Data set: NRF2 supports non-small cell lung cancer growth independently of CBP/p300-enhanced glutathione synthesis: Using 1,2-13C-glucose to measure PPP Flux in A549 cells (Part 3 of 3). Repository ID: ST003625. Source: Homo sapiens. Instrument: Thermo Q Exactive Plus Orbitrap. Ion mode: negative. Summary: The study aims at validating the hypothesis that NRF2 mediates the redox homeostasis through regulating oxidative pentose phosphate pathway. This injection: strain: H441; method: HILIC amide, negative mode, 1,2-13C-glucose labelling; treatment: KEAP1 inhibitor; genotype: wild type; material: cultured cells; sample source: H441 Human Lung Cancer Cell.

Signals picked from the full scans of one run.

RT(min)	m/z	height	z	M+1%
4.24	354.022	2.7e6	-	-
4.24	320.997	2.7e6	-	-
4.24	201.076	2.1e6	1	14
4.24	272.019	1.8e6	-	-
4.24	388.985	1.1e6	-	-
4.24	306.981	8.0e5	-	-
4.24	258.003	4.4e5	-	-
4.24	213.186	3.2e5	-	-
4.24	140.961	3.9e6	-	-
4.24	199.069	3.8e6	1	12
4.24	403.000	2.7e6	-	-
4.24	436.025	1.5e6	-	-
4.24	158.034	1.4e6	-	-
4.24	363.076	9.5e5	-	-
4.24	432.027	6.8e5	-	-
4.24	281.073	6.7e5	-	-
4.24	552.991	5.7e5	-	-
4.24	447.086	5.6e5	-	-
4.24	529.089	5.6e5	-	-
4.24	202.015	3.5e5	-	-
4.25	402.037	2.9e6	1	14
4.25	320.034	2.7e6	1	12
4.25	485.003	1.8e6	-	-
4.25	141.068	1.2e6	-	-
4.25	238.031	1.2e6	-	-
4.25	445.079	1.1e6	-	-
4.25	527.082	9.5e5	-	-
4.25	470.988	6.6e5	-	-
4.25	365.083	5.9e5	-	-
4.25	540.066	5.0e5	-	-
4.25	691.089	4.2e5	-	-
4.25	299.036	3.8e5	-	-
4.25	484.040	2.3e6	-	-
4.25	217.032	2.1e6	-	-
4.25	566.043	1.6e6	-	-
4.25	404.043	9.8e5	-	-
4.25	486.047	7.1e5	-	-
4.25	241.080	5.3e5	-	-
4.25	568.049	5.2e5	-	-
4.25	746.071	4.3e5	-	-
4.25	826.068	3.2e5	-	-
4.26	140.963	4.6e6	-	-
4.26	662.062	3.4e6	1	20
4.26	500.063	2.7e6	1	15
4.26	582.066	2.2e6	1	19
4.26	744.066	1.5e6	-	-
4.26	567.006	1.3e6	-	-
4.26	648.047	1.1e6	-	-
4.26	198.038	6.9e5	-	-
4.26	730.050	5.2e5	-	-
4.26	173.033	4.8e5	-	-
4.26	609.086	4.7e5	-	-
4.26	142.241	4.0e5	-	-
4.26	64.452	3.2e5	-	-
4.26	276.992	4.7e6	-	-
4.26	294.058	1.1e6	-	-
4.26	649.010	9.4e5	-	-
4.26	458.062	9.1e5	-	-
4.26	304.854	7.9e5	-	-
4.26	223.031	7.7e5	-	-
4.26	79.450	7.1e5	-	-
4.26	386.785	6.6e5	-	-
4.26	508.984	4.7e5	-	-
4.26	248.980	4.0e5	-	-
4.26	440.998	4.7e6	-	-
4.26	212.054	3.5e6	-	-
4.26	605.005	1.8e6	-	-
4.26	141.006	1.2e6	-	-
4.26	293.012	8.7e5	-	-
4.26	222.914	5.8e5	-	-
4.26	468.706	4.1e5	-	-
4.26	622.071	3.9e5	-	-
4.27	171.027	9.2e5	-	-
4.27	95.980	5.9e5	-	-
4.27	131.053	3.8e5	-	-
4.27	294.068	1.4e6	-	-
4.27	149.045	1.1e6	-	-
4.27	376.060	1.0e6	-	-
4.27	362.982	7.7e5	-	-
4.27	139.807	3.1e5	-	-
4.28	376.072	2.2e6	-	-
4.28	130.061	1.4e6	-	-
4.28	305.194	1.2e6	-	-
4.28	442.002	8.2e5	-	-
4.28	61.338	7.2e5	-	-
4.28	262.976	5.6e5	-	-
4.28	444.059	5.6e5	-	-
4.28	362.056	4.1e5	-	-
4.28	61.338	4.0e5	-	-
4.28	344.980	3.7e5	-	-
4.28	68.780	3.0e5	-	-
4.28	458.076	1.8e6	-	-
4.28	194.988	1.3e6	-	-
4.28	239.077	1.1e6	-	-
4.28	540.079	1.1e6	-	-
4.28	387.005	1.1e6	-	-
4.28	387.271	1.1e6	-	-
4.28	79.450	9.6e5	-	-
4.28	622.080	8.4e5	-	-
4.28	223.126	7.4e5	-	-
